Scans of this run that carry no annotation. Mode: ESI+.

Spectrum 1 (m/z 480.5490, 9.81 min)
strong (>30%): 480.547
medium (5-30%): 477.292 478.535
weak (<5%): 179.063 200.128 231.137 261.156 262.113 270.312 415.336 418.171 461.302 464.512 475.434

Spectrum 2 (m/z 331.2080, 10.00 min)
strong (>30%): 331.208
medium (5-30%): 125.097 126.838 135.109 142.151 147.915 157.079 159.091 165.130 210.892 219.128 273.154 329.157 329.185

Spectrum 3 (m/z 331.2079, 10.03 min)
strong (>30%): 329.183 331.207
medium (5-30%): 104.980 120.080 135.116 145.022 181.083 184.111 189.089 197.124 268.268 273.144 274.164 329.222

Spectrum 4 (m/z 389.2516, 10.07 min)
strong (>30%): 389.250
medium (5-30%): 156.075 179.067 184.975 195.098 203.055 205.188 226.929 258.094 331.175 341.188 387.224
weak (<5%): 260.199 331.200

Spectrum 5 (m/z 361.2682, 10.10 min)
strong (>30%): 139.108 158.963 160.997 161.060 182.102 187.097 203.095 205.120 226.946 228.877 248.293 290.011 292.116 361.271

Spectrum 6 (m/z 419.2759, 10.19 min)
strong (>30%): 417.252 419.271
medium (5-30%): 123.113 158.963 217.119 219.065 219.100 230.118 291.157 335.225 349.183 375.235 417.281 417.310

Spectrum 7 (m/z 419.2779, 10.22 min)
strong (>30%): 107.086 125.057 163.076 194.086 197.073 220.147 222.050 235.117 293.174 305.122 361.159 417.243 417.301 417.368

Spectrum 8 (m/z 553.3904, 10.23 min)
strong (>30%): 313.176
medium (5-30%): 189.160 263.193 269.111 282.310 312.169 314.183 315.176 464.290 506.560 551.353 551.590 553.386
weak (<5%): 551.420

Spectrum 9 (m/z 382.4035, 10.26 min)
strong (>30%): 95.094 130.119 158.151 315.216 382.398
medium (5-30%): 88.074 108.847 145.092 151.145 172.178 183.106 197.071 207.099 316.216

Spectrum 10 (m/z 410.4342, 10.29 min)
strong (>30%): 158.151 410.435
medium (5-30%): 111.118 123.076 127.161 172.170 194.021 195.095 215.075 221.109 238.116 291.162 349.125 391.384

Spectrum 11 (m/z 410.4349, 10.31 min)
strong (>30%): 158.153 410.433
medium (5-30%): 123.082 142.125 165.081 205.044 228.107 277.145 277.168 281.092 283.322 296.340 387.287 408.374

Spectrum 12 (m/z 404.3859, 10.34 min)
strong (>30%): 120.080 215.177 236.093 237.147 251.159 313.194 321.269 325.108 331.206 334.204 340.366 345.171 347.182 402.411

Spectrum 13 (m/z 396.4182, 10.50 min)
strong (>30%): 172.167 396.421
medium (5-30%): 48.022 110.105 117.025 126.125 144.139 145.134 158.148 179.096 186.839 238.263 254.307 317.215

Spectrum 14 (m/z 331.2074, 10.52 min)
strong (>30%): 331.209
medium (5-30%): 119.086 123.115 153.893 193.082 197.127 205.080 215.093 240.271 249.175 255.161 271.135 275.135 329.189

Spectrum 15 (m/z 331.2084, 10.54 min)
strong (>30%): 331.206
medium (5-30%): 119.083 120.093 124.077 147.948 150.096 188.116 205.082 205.924 210.135 240.264 269.802 275.157 329.192

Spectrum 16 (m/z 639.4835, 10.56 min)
strong (>30%): 225.074
medium (5-30%): 179.067 207.064 226.077 243.085 264.124
weak (<5%): 133.065 197.082 226.948 265.127

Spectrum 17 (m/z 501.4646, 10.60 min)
strong (>30%): 158.960 501.462
medium (5-30%): 137.053 193.087 221.077 226.949 261.106 277.134 301.183 316.177 406.204 465.038 498.576 499.450

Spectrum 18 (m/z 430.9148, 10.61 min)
strong (>30%): 158.962 429.288
medium (5-30%): 151.074 176.972 203.101 236.133 262.149 312.289 331.219 332.191 347.130 361.262 375.223 429.261

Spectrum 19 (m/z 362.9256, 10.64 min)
strong (>30%): 158.963 361.225 361.270
medium (5-30%): 90.972 149.023 226.951 261.144 276.209 289.142 290.222 303.229 307.144 361.157 361.184

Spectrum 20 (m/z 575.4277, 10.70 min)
strong (>30%): 463.299 575.424
medium (5-30%): 235.167 253.179 293.161 303.119 351.181 375.200 445.359 513.401 517.340 572.491 573.438 573.487

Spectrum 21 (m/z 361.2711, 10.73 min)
strong (>30%): 96.061 151.113 158.963 163.103 178.984 191.065 209.078 226.948 232.174 259.132 277.175 305.159 313.199 359.214

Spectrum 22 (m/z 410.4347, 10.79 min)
strong (>30%): 158.152 368.378 410.433
medium (5-30%): 74.068 97.065 130.119 140.145 161.135 200.195 210.120 215.223 255.109 295.144 408.229

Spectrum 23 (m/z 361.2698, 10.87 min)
strong (>30%): 159.970 171.885 226.947 258.125 303.119 303.155 303.184 304.149 313.188 316.094 319.219 346.268 359.150 359.194

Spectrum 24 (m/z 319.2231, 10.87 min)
strong (>30%): 99.078 123.037 123.075 184.881 193.070 212.136 231.094 231.131 234.157 259.092 259.127 259.159 303.140 317.173

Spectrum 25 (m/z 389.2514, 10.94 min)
strong (>30%): 389.249
medium (5-30%): 123.962 138.068 166.093 179.059 215.113 249.071 249.106 255.148 260.758 301.214 329.168 331.180 387.226

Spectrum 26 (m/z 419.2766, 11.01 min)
strong (>30%): 419.273
medium (5-30%): 167.067 210.128 216.098 273.178 281.130 331.180 333.902 361.237 363.248 417.250 417.297 417.317 417.370

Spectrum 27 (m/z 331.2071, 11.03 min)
strong (>30%): 331.209
medium (5-30%): 109.100 123.036 132.987 151.123 173.057 185.121 221.121 222.140 233.106 233.161 274.158 275.115 329.190

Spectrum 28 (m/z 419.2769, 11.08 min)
strong (>30%): 417.301 419.273
medium (5-30%): 158.966 159.099 225.153 243.114 257.155 263.133 293.136 305.195 363.251 376.259 417.257 417.344

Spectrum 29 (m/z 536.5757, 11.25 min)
strong (>30%): 536.576
medium (5-30%): 158.960 249.113 264.282 282.308 286.300 334.295 404.322 495.261 521.563 533.330 533.374 534.393 534.596

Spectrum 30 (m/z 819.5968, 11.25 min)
strong (>30%): 216.101 226.949 309.163 367.211 434.898 461.359 508.584 510.586 529.026 545.443 686.455 817.559 817.614 819.602

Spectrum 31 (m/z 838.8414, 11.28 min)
strong (>30%): 226.951 362.923 430.913
medium (5-30%): 158.963 256.135 429.309 431.922 498.900 508.583 510.560 533.255 566.891 751.690 783.644

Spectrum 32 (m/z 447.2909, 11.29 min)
strong (>30%): 447.290
medium (5-30%): 127.075 158.966 178.984 233.116 259.028 265.147 312.119 359.286 389.211 389.320 445.275 445.328 445.362

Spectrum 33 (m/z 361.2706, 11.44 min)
strong (>30%): 137.092 158.962 160.014 165.050 167.125 178.099 196.133 281.122 301.173 302.210 313.175 313.200 359.197 359.253

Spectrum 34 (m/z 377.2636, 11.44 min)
strong (>30%): 237.140 375.243
medium (5-30%): 123.080 137.094 161.093 173.101 177.133 193.085 205.085 238.116 240.132 273.137 319.121 321.118

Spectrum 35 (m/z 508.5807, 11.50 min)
strong (>30%): 508.580
medium (5-30%): 256.267 505.341 506.336
weak (<5%): 123.040 199.087 235.134 259.112 277.141 321.208 443.333 480.866 494.531 505.276

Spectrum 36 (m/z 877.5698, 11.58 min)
strong (>30%): 215.123 217.102
medium (5-30%): 158.960 212.116 213.110 214.264 215.088 216.130 226.950 362.926 367.160 430.918 523.598 611.524

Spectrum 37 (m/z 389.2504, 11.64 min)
strong (>30%): 389.249
medium (5-30%): 150.126 237.144 244.146 245.083 247.200 345.279 387.155 387.234
weak (<5%): 183.060 193.079 261.145 273.181 374.209

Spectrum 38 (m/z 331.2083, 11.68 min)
strong (>30%): 331.204
medium (5-30%): 91.057 109.104 121.103 156.107 195.091 219.033 240.264 241.135 249.033 254.960 255.157 273.127 277.088

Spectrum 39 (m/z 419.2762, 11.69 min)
strong (>30%): 419.272
medium (5-30%): 237.084 248.132 293.135 335.251 349.204 363.151 363.250 371.229 412.958 417.268 417.285 417.333 417.381

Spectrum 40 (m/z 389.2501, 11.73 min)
strong (>30%): 389.250
medium (5-30%): 123.111 163.110 165.090 178.987 215.126 233.145 239.855 331.184 332.192 333.188 387.226
weak (<5%): 235.131 255.158

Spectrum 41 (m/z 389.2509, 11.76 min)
strong (>30%): 389.251
medium (5-30%): 166.090 233.078 249.150 251.128 252.140 283.150 331.190 331.227 345.239 387.238 387.292
weak (<5%): 123.095 329.664

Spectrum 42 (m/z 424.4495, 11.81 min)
strong (>30%): 424.450
medium (5-30%): 172.168 173.175 186.127 195.100 200.199 203.101 211.092 227.101 238.116 251.118 277.177 279.247 333.156

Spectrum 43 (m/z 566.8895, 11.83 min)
strong (>30%): 158.964 226.950 565.372
medium (5-30%): 132.985 147.122 153.969 282.310 293.128 362.923 464.523 508.539 530.519 563.377 564.374

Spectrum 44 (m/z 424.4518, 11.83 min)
strong (>30%): 172.168 424.452
medium (5-30%): 135.112 155.105 178.094 186.170 209.193 215.259 221.053 224.097 289.063 289.178 295.156 383.120

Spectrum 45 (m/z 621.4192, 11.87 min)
strong (>30%): 226.948 508.546 522.587 619.479 621.414
medium (5-30%): 117.095 133.095 177.089 254.279 282.314 296.339 367.167 520.582 619.494

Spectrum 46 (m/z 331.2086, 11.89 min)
strong (>30%): 331.208
medium (5-30%): 92.929 119.135 132.992 153.860 157.104 183.146 189.027 203.070 205.083 241.287 243.124 297.781 319.922

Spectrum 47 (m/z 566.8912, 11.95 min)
strong (>30%): 226.949
medium (5-30%): 158.962 160.966 219.163 238.122 242.935 254.289 296.326 362.944 466.531 478.535 563.375 564.394 565.383

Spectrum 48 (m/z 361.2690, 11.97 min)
strong (>30%): 77.074 109.101 115.069 136.083 158.966 165.094 172.116 179.139 186.111 198.112 249.182 291.122 305.208 359.194

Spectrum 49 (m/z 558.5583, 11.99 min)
strong (>30%): 226.948 305.260 328.029 375.180 377.934 452.265 469.329 501.395 516.345 555.446 555.504 555.851 556.349 558.558

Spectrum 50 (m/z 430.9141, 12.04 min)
strong (>30%): 158.963 226.951 429.306
medium (5-30%): 175.039 193.082 205.088 277.244 389.323 410.314 418.258 428.364 429.218 429.258 429.350

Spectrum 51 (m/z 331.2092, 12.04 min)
strong (>30%): 331.207
medium (5-30%): 111.042 113.056 123.084 124.082 179.099 188.138 205.120 260.132 262.161 266.150 287.056 319.996 329.182

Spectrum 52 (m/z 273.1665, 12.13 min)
strong (>30%): 121.098 121.115 133.113 135.051 162.084 177.127 183.164 197.137 203.058 238.880 254.283
medium (5-30%): 265.974

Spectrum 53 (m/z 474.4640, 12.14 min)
strong (>30%): 116.051 153.093 172.110 173.074 173.113 210.230 233.114 353.049 387.312 389.271 426.486 471.338 472.382 472.484

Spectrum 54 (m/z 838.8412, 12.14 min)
strong (>30%): 226.949 362.923 430.912 498.901
medium (5-30%): 158.962 176.133 279.146 294.931 431.923 522.594 702.849 834.594 835.617 836.602

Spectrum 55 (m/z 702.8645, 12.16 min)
strong (>30%): 226.949 294.939
medium (5-30%): 123.040 153.045 158.963 347.210 362.925 363.174 364.922 430.909 522.595 699.556 699.633 700.551

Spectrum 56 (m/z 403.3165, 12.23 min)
strong (>30%): 123.043 172.073 179.117 235.131 263.158 313.193 314.208 331.170 331.203 369.192 369.227 384.222 387.252 403.315

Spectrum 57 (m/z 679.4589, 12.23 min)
strong (>30%): 200.948 226.946 551.322 607.388 677.426 677.464 679.458
medium (5-30%): 166.087 375.207 481.250 495.268 663.449 675.546 677.772

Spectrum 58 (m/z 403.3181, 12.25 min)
strong (>30%): 147.045 154.984 187.100 193.088 215.122 331.208 343.181 345.116 345.233 387.253 401.206 401.253 401.301 403.316

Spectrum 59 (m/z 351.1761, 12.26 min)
strong (>30%): 181.089 223.085 263.162 291.155 348.192 349.180 349.244
medium (5-30%): 136.111 151.145 169.890 211.058 264.206 293.171 295.149

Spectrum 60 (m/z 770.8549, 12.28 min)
strong (>30%): 226.949 362.925
medium (5-30%): 158.960 175.129 294.939 319.176 364.939 430.913 499.893 522.583 709.618 767.656 767.700 767.732

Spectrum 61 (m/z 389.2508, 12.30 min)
strong (>30%): 389.246
medium (5-30%): 122.094 123.039 123.084 179.112 193.077 209.078 220.068 261.105 291.157 313.199 344.274 387.195 387.233

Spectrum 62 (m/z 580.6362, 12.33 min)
strong (>30%): 226.952 242.931 254.284 256.253 282.314 283.308 296.332 492.548 493.549 520.578 577.364
medium (5-30%): 325.370 340.248 577.892

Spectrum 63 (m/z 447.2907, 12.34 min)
strong (>30%): 447.292
medium (5-30%): 122.100 223.091 229.104 235.132 265.142 327.180 347.284 372.291 385.310 389.302 445.277 445.328 445.362

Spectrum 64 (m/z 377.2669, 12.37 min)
strong (>30%): 107.964 124.050 165.089 205.118 220.998 237.111 249.113 261.147 291.221 307.146 347.232 360.262 375.239 375.331

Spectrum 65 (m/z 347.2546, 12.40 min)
strong (>30%): 110.995 123.110 128.138 177.047 194.083 213.006 215.120 235.102 241.155 273.162 274.166 289.149 291.149 345.181

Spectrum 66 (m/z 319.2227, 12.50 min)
strong (>30%): 123.051 139.117 147.112 150.086 172.119 219.138 233.138 262.144 273.212 275.120 279.205 303.164 317.183 317.207

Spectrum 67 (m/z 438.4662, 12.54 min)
strong (>30%): 438.466
medium (5-30%): 274.983 353.211 371.162 373.300 435.289 436.273 436.300
weak (<5%): 95.105 158.151 187.212 233.118 303.049 436.794

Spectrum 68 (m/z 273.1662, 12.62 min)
strong (>30%): 109.058 135.090 137.099 158.098 217.143 254.157 273.163
medium (5-30%): 111.077 166.208

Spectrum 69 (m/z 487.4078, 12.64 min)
strong (>30%): 158.963 237.105 248.201 261.150 347.181 353.091 359.213 399.337 471.348 485.271 485.347 487.407
medium (5-30%): 163.072 169.120

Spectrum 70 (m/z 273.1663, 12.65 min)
strong (>30%): 108.915 113.018 162.128 176.160 185.118 212.108 232.125 233.109 245.840 271.151
medium (5-30%): 90.974

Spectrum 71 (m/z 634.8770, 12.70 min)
strong (>30%): 226.950
medium (5-30%): 158.961 282.318 293.134 294.942 362.926 363.144 363.197 508.308 563.396 569.326 631.384 632.467 633.359

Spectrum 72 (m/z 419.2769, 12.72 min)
strong (>30%): 417.245 419.273
medium (5-30%): 164.080 175.183 179.063 192.035 217.082 229.108 235.125 293.136 359.257 390.340 417.294 417.378

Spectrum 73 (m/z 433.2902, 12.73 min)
strong (>30%): 90.902 90.970 158.964 207.137 258.161 293.132 307.195 349.242 359.199 371.241 376.223 431.186 431.257 431.335

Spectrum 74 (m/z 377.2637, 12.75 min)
strong (>30%): 123.118 153.057 167.105 176.009 179.134 209.076 233.112 272.168 308.191 309.165 317.201 321.176 359.196 375.230

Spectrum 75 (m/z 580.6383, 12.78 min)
strong (>30%): 158.960 242.923 243.941 254.282 282.317 283.315 285.297 492.548 493.552 520.584 578.366 578.860
medium (5-30%): 256.267 293.125

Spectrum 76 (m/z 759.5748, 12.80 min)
strong (>30%): 226.953 757.606 757.665 759.574
medium (5-30%): 158.963 279.140 350.206 352.895 459.308 522.594 755.662 755.710 757.554 758.019

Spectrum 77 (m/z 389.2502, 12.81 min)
strong (>30%): 389.249
medium (5-30%): 123.081 261.143 273.160 280.919 315.176 317.200 327.282 332.822 335.190 373.179 387.172 387.236 387.299

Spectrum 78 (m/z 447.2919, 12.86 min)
strong (>30%): 447.289
medium (5-30%): 158.962 181.083 188.979 237.134 301.228 361.274 377.240 387.199 389.303 412.231 445.279 445.318 445.354

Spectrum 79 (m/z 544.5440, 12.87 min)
strong (>30%): 123.041 141.089 151.982 197.082 225.074 226.980 305.196 333.272 485.394 486.319 527.452 541.398 542.838 544.539

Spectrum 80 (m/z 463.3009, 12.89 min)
strong (>30%): 463.297
medium (5-30%): 155.108 193.085 237.116 270.268 282.316 333.190 389.251 403.199 403.234 417.271 461.280 461.318 461.358

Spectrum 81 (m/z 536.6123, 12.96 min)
strong (>30%): 536.610
medium (5-30%): 109.100 224.129 237.143 254.280 277.128 282.280 282.311 283.324 324.154 492.549 533.367 534.295 534.558

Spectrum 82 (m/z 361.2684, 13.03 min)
strong (>30%): 123.040 158.962 161.119 166.951 179.067 188.855 189.068 203.093 223.126 302.148 359.253
medium (5-30%): 195.092 226.949 313.198

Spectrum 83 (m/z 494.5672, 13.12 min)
strong (>30%): 226.950 494.565
medium (5-30%): 129.085 150.058 158.964 294.958 349.121 362.917 387.206 392.298 425.212 428.250 464.284 492.312

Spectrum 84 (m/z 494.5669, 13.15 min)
strong (>30%): 226.949 494.563
medium (5-30%): 97.070 156.143 158.962 177.004 216.921 225.108 253.103 263.085 349.144 359.148 362.925 492.435

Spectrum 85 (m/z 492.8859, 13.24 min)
strong (>30%): 158.962 220.931 288.916
medium (5-30%): 140.143 152.953 195.100 207.097 209.081 251.164 268.943 291.171 313.179 318.794 363.782

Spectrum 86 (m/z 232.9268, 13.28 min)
strong (>30%): 96.930 140.917 158.928 176.932
medium (5-30%): 112.929 129.057 133.017 143.044 147.030 158.098 184.093 186.922 207.926 208.951

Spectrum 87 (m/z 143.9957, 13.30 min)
strong (>30%): 103.954 121.965
medium (5-30%): 46.054 46.064 104.005 105.957 122.016 131.077 131.959 133.964

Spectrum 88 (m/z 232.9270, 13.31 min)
strong (>30%): 98.983 103.959 112.921 131.084 133.948 139.099 158.928 160.929 176.041 176.932 194.940 204.906 215.077 231.086

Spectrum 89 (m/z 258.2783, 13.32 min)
strong (>30%): 142.911 144.000 149.906 158.924 173.869 201.075 222.900
medium (5-30%): 114.941 130.932 143.006 160.921 169.019 205.108 215.855

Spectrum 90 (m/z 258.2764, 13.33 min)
strong (>30%): 118.084 133.099 139.059 140.917 152.928 160.906 165.022 165.078 190.952 198.005 203.910 204.063 217.865 223.060

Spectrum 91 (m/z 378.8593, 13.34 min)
strong (>30%): 137.050 211.117 214.915 232.932 245.141 250.826 284.992 294.956 300.865 306.121 308.871 315.316 327.988 347.095

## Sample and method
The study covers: Acropora, Porites
Mass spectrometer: maXis
Study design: Coral holobionts on remote reef islands were sampled along transects across the interface with competing algae or other corals. Samples A to E run from coral, through the interaction zone, into the competitor. The study tests how self versus non-self interactions change the coral metabolome.
Extract: 70% methanol
Setting: Millennium island
Method: maXis qTOF positive mode
Material: coral or algae tissue disc
Transect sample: E
Study: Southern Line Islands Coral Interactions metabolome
